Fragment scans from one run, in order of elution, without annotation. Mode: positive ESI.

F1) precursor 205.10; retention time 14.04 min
77.039 3, 79.056 1, 87.052 2, 91.053 9, 119.084 5, 123.079 100, 129.069 2, 145.105 6, 149.095 2, 187.141 9, 205.100 7

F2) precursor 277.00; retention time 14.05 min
56.964 52, 57.068 26, 117.064 19, 161.098 98, 175.108 91, 179.105 23, 203.110 100, 221.112 76

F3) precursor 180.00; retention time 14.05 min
93.060 100

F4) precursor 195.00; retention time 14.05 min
57.066 15, 65.035 18, 77.039 43, 89.058 16, 93.033 14, 95.048 100, 97.069 5, 121.023 23, 121.031 32, 135.120 9, 149.058 67, 167.068 99

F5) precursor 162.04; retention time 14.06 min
58.943 3, 70.066 15, 72.043 4, 73.027 100, 88.075 5, 98.961 8, 99.971 3, 116.068 66, 133.067 9, 146.093 16

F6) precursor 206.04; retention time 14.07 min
123.076 60, 124.083 100, 160.101 68

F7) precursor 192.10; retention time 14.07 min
109.064 100

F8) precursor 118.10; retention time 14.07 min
55.933 5, 58.065 100, 59.073 19, 59.930 7, 61.927 20, 76.931 4

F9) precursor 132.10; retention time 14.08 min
61.928 12, 62.929 100, 73.026 8, 90.906 31, 90.936 4, 103.955 42

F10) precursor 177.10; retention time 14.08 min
55.019 20, 55.930 36, 57.934 21, 59.931 32, 93.037 20, 94.900 94, 131.081 8, 135.928 100, 149.023 54

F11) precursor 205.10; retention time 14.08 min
67.055 4, 77.044 5, 91.058 6, 93.071 4, 95.085 4, 107.085 8, 123.079 100, 127.061 7, 145.094 6, 149.022 7, 150.107 5, 157.100 7, 187.150 5, 189.116 7

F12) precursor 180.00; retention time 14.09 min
138.092 100

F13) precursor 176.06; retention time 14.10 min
142.066 100

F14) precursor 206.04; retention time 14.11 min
97.069 16, 123.082 36, 124.082 100, 135.081 9, 188.028 11

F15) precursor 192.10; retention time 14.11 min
150.089 100

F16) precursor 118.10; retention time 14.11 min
56.049 13, 58.065 100, 59.074 32, 59.932 19, 61.927 4, 61.931 11, 71.930 4, 72.933 3, 72.940 4, 76.932 14, 89.904 7

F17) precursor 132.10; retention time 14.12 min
55.935 4, 61.927 9, 62.928 100, 71.934 7, 90.899 8, 90.905 3, 103.958 28, 103.968 6

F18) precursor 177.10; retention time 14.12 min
65.036 7, 94.899 71, 107.080 33, 115.056 17, 121.025 18, 135.922 100, 149.024 59

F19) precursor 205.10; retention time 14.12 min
55.056 10, 77.038 5, 81.066 3, 91.052 13, 105.068 14, 117.070 3, 123.080 100, 130.081 13, 131.083 5, 133.104 9, 142.075 4, 145.099 17, 157.103 11, 172.131 4

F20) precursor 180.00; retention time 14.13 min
77.041 100, 108.079 44

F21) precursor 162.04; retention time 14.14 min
57.933 6, 58.941 12, 70.064 7, 73.028 100, 88.074 5, 116.072 68, 119.082 11, 130.068 6, 134.101 12

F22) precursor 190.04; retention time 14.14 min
131.893 100

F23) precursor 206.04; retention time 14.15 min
123.080 88, 124.088 100

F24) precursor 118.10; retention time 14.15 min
55.935 15, 58.065 100, 59.071 25, 59.929 38, 61.924 10, 61.929 3, 71.928 8, 72.936 14, 76.930 36

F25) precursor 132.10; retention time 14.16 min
61.924 7, 62.929 100, 78.033 8, 90.905 6, 103.955 34

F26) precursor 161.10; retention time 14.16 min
51.024 10, 91.053 69, 105.070 15, 115.050 16, 128.060 49, 133.069 100, 146.082 35

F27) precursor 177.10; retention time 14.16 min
51.021 13, 79.053 8, 91.056 8, 91.062 4, 94.896 21, 121.026 10, 135.927 5, 149.022 100

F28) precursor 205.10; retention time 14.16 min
81.064 1, 91.056 2, 93.074 2, 123.079 100, 145.099 5, 149.017 3

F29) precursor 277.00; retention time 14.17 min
57.069 10, 104.109 13, 124.996 31, 139.007 11, 156.974 14, 170.996 19, 181.026 20, 184.077 15, 209.936 37, 239.987 17, 240.001 16, 240.100 100, 256.023 40, 269.004 13

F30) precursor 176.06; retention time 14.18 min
176.125 57, 176.144 100

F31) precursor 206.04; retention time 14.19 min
123.082 40, 124.082 100

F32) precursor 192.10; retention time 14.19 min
73.027 100

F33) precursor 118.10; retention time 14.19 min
58.065 100, 59.073 26, 59.929 11, 61.927 11, 72.934 3, 99.946 10, 99.967 7, 100.956 14

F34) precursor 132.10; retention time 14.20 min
62.929 100, 72.931 7, 103.943 13, 103.955 29

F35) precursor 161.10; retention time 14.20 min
91.055 40, 115.052 67, 133.063 24, 143.090 100

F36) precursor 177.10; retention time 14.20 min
57.934 4, 94.900 14, 101.061 7, 131.085 7, 149.022 100

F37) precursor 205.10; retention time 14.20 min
67.052 8, 77.035 7, 107.086 2, 115.056 8, 121.067 8, 123.080 100

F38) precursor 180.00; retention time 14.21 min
73.027 37, 134.098 100

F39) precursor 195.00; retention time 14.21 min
65.039 10, 77.040 42, 81.078 7, 93.033 7, 95.050 63, 121.026 26, 121.034 5, 123.081 8, 133.097 3, 149.060 50, 163.074 6, 167.070 100

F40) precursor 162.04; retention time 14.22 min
70.068 9, 72.045 9, 73.031 100, 98.960 3, 116.073 60, 131.077 16, 144.068 20, 146.095 23, 147.085 7

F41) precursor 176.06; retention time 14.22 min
134.929 100, 160.114 82

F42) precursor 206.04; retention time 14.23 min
77.041 26, 102.946 100, 123.080 87, 124.085 90, 160.122 50

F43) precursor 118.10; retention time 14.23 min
58.066 100, 59.074 42, 59.931 51, 61.927 22, 72.942 15, 76.933 37

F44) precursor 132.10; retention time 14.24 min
55.937 23, 61.930 7, 62.930 100, 89.939 3, 90.906 25, 102.954 4, 103.954 43

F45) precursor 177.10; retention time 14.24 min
77.036 14, 93.033 5, 94.901 49, 119.092 9, 121.034 18, 121.102 12, 131.080 3, 135.929 100, 149.018 10, 159.079 10

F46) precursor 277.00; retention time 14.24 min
57.069 10, 117.067 7, 125.003 11, 156.982 6, 158.996 7, 177.093 7, 179.104 18, 183.116 7, 209.933 11, 235.169 100, 239.999 10, 240.102 29, 241.110 9, 256.027 15

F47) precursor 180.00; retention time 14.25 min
108.080 100

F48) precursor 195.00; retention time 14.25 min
55.054 5, 65.038 9, 77.039 47, 81.075 9, 83.047 9, 89.056 9, 93.038 32, 95.050 100, 121.030 45, 121.093 8, 136.057 3, 149.063 32, 163.076 13, 167.071 78

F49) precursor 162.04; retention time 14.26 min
52.030 5, 57.936 6, 58.941 5, 70.065 11, 72.043 7, 73.027 100, 98.958 8, 99.968 5, 106.069 9, 115.964 8, 116.068 32, 116.076 21, 144.063 10, 146.099 26

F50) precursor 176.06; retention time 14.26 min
117.072 100

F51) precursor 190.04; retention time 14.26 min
62.928 20, 131.893 100, 160.106 47, 161.087 16

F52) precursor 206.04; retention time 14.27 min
73.030 63, 123.081 100, 124.085 24

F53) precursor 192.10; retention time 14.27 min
134.096 100

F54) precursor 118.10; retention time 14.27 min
55.934 13, 58.065 100, 59.071 10, 59.075 11, 59.929 19, 59.935 6, 61.927 14, 72.932 11, 76.932 32, 87.937 9, 98.960 7

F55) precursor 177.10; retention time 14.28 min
59.927 3, 65.040 38, 77.037 3, 83.093 10, 91.053 34, 93.032 7, 94.899 45, 107.084 11, 131.903 16, 135.925 100, 146.092 8, 149.020 28, 149.030 9

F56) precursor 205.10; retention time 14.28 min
55.053 3, 59.047 2, 79.050 4, 91.051 7, 95.086 15, 105.072 14, 115.047 6, 123.079 100, 131.077 8, 144.056 2, 149.018 10

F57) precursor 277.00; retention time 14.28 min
55.051 6, 57.069 10, 131.085 8, 159.118 13, 161.097 11, 177.085 11, 179.110 21, 183.115 14, 219.138 7, 235.167 100, 239.991 8, 240.101 18, 256.027 19, 259.203 6

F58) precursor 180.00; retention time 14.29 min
95.036 100, 108.080 27

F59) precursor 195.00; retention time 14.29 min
65.037 18, 67.057 14, 69.068 9, 77.037 34, 89.058 7, 93.031 17, 95.048 81, 121.021 5, 121.031 31, 121.063 26, 123.083 5, 149.062 28, 163.077 11, 167.069 100

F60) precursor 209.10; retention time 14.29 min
107.081 100, 119.082 63, 121.099 21, 132.903 22, 152.080 48, 161.027 98, 167.911 75

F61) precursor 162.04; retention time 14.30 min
57.932 2, 57.940 10, 70.065 17, 73.028 100, 98.962 5, 116.072 75, 132.081 12

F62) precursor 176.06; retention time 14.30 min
93.905 20, 134.100 96, 146.096 100, 147.085 100

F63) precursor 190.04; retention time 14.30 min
131.890 100, 148.112 61

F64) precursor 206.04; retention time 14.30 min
123.083 100, 124.086 8

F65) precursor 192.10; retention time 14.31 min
133.064 100

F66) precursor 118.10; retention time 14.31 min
58.064 100, 59.072 41, 59.928 17, 61.927 18, 72.936 28, 76.930 28

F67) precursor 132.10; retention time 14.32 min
55.933 4, 61.928 7, 62.928 100, 92.055 6, 103.952 20

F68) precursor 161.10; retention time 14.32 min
77.036 4, 84.958 19, 90.046 14, 91.054 27, 119.083 25, 133.061 35, 145.065 43, 146.080 37, 161.096 100

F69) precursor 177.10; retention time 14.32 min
59.927 17, 65.045 27, 77.039 100, 91.049 75, 94.898 33, 119.087 18, 121.030 37, 121.106 25, 135.081 52, 135.120 39, 135.924 26, 149.022 14, 149.029 82, 159.075 28

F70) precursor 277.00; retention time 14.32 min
81.073 14, 95.085 5, 143.086 24, 179.111 13, 183.033 7, 199.065 14, 235.165 100, 256.019 16, 256.029 32, 262.064 8

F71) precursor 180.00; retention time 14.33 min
108.081 47, 120.954 100

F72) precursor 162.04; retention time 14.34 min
57.935 3, 59.929 8, 70.063 31, 73.028 100, 98.961 27, 116.069 57, 116.079 7, 118.064 7, 132.081 8, 145.086 4, 146.095 12, 147.104 12

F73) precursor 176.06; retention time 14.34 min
93.900 100, 119.084 16, 160.106 37

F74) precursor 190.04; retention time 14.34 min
61.926 22, 146.101 100

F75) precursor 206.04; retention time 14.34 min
61.042 100, 79.054 57, 124.086 36, 150.027 39

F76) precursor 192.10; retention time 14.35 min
192.082 80, 192.139 100

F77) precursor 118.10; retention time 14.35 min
57.936 7, 58.064 100, 59.073 36, 59.929 19, 61.927 2, 71.927 10, 72.938 19, 76.932 17

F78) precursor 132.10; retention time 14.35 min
55.931 4, 61.926 16, 62.928 100, 72.926 22, 72.939 9, 90.899 7, 103.954 42

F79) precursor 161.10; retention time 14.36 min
79.052 3, 89.036 19, 91.051 10, 115.056 7, 118.043 11, 128.058 11, 131.083 4, 133.065 72, 133.100 19, 146.083 23, 161.098 100

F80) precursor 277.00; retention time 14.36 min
181.925 16, 196.950 18, 198.924 15, 209.934 49, 215.937 14, 217.949 16, 224.001 18, 239.994 36, 240.090 15, 256.026 100, 269.002 14, 269.015 37, 272.977 14, 273.985 22

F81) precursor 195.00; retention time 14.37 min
51.020 17, 65.036 19, 77.036 40, 81.067 6, 95.044 9, 95.051 46, 121.028 38, 121.062 55, 121.100 7, 139.047 26, 149.057 8, 163.075 100, 167.070 77, 177.088 8

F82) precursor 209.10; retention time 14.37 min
125.106 55, 135.117 100, 153.056 15, 177.905 49, 190.933 68

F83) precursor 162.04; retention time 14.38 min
57.936 3, 70.069 13, 73.030 100, 88.079 9, 99.967 20, 116.071 53, 146.094 39

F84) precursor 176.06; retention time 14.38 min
176.136 100

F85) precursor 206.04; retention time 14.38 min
123.080 18, 149.023 89, 150.026 100

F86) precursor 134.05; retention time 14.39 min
64.927 100

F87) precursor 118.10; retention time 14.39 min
58.066 100, 59.072 13, 59.931 6

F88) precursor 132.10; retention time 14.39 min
62.930 100, 103.952 19

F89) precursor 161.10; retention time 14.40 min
65.037 29, 146.081 100

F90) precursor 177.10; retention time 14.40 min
81.069 75, 91.055 100, 105.074 64

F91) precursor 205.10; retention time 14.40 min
123.080 64, 149.025 100

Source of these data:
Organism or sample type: Mus musculus
Instrument: ABI Sciex 5600 TripleTOF
Sample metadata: genotype: wild type; treatment: PCB126; material: serum; chromatography: Reversed phase; ACQUITY UPLC BEH C18 (100 x 2.1mm,1.7um)
Study: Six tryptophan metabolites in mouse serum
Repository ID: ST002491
